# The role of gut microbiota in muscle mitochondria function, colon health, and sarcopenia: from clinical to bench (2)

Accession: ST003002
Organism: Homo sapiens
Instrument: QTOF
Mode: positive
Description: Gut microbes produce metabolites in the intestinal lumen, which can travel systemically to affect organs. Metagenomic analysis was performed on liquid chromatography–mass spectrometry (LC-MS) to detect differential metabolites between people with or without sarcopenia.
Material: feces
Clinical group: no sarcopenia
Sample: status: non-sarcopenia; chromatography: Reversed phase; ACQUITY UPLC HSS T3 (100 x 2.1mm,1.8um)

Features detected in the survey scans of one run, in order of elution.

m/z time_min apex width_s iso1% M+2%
307.2 5.26 6.0e2 7 - -
220.2 5.26 5.8e2 3 - -
291.2 5.26 3.6e2 3 - -
350.3 5.26 3.4e2 4 - -
383.2 5.26 3.3e2 15 - -
365.2 5.26 6.4e2 28 - -
207.1 5.26 3.4e2 6 - -
180.1 5.26 3.3e2 3 - -
269.2 5.26 2.9e2 5 - -
255.2 5.27 3.6e2 21 - -
309.2 5.28 6.3e2 2 - -
405.1 5.28 4.9e2 5 - -
225.2 5.28 4.0e2 15 - -
300.2 5.28 2.7e2 5 - -
383.3 5.29 8.5e2 4 - -
266.1 5.29 5.8e2 2 - -
211.2 5.29 3.7e2 27 - -
309.1 5.30 9.5e2 3 - -
200.2 5.30 5.9e2 12 - -
94.0 5.30 4.1e2 4 - -
113.1 5.30 3.6e2 9 - -
389.1 5.31 9.8e2 3 - -
411.1 5.31 4.5e2 2 - -
397.2 5.31 4.0e2 2 - -
293.2 5.31 2.6e2 6 - -
283.2 5.31 3.8e2 20 - -
254.2 5.32 6.9e2 4 - -
207.2 5.32 3.2e2 2 - -
389.2 5.33 1.1e3 3 - -
307.2 5.33 5.4e2 5 - -
222.1 5.33 4.4e2 6 - -
357.2 5.33 4.1e2 2 - -
295.2 5.34 5.4e2 6 - -
189.0 5.35 1.0e3 3 - -
271.0 5.35 6.8e2 4 - -
95.1 5.35 4.5e2 6 - -
83.0 5.35 2.9e2 6 - -
503.3 5.35 1.2e3 3 - -
498.3 5.35 6.5e2 3 - -
463.3 5.35 4.0e2 2 - -
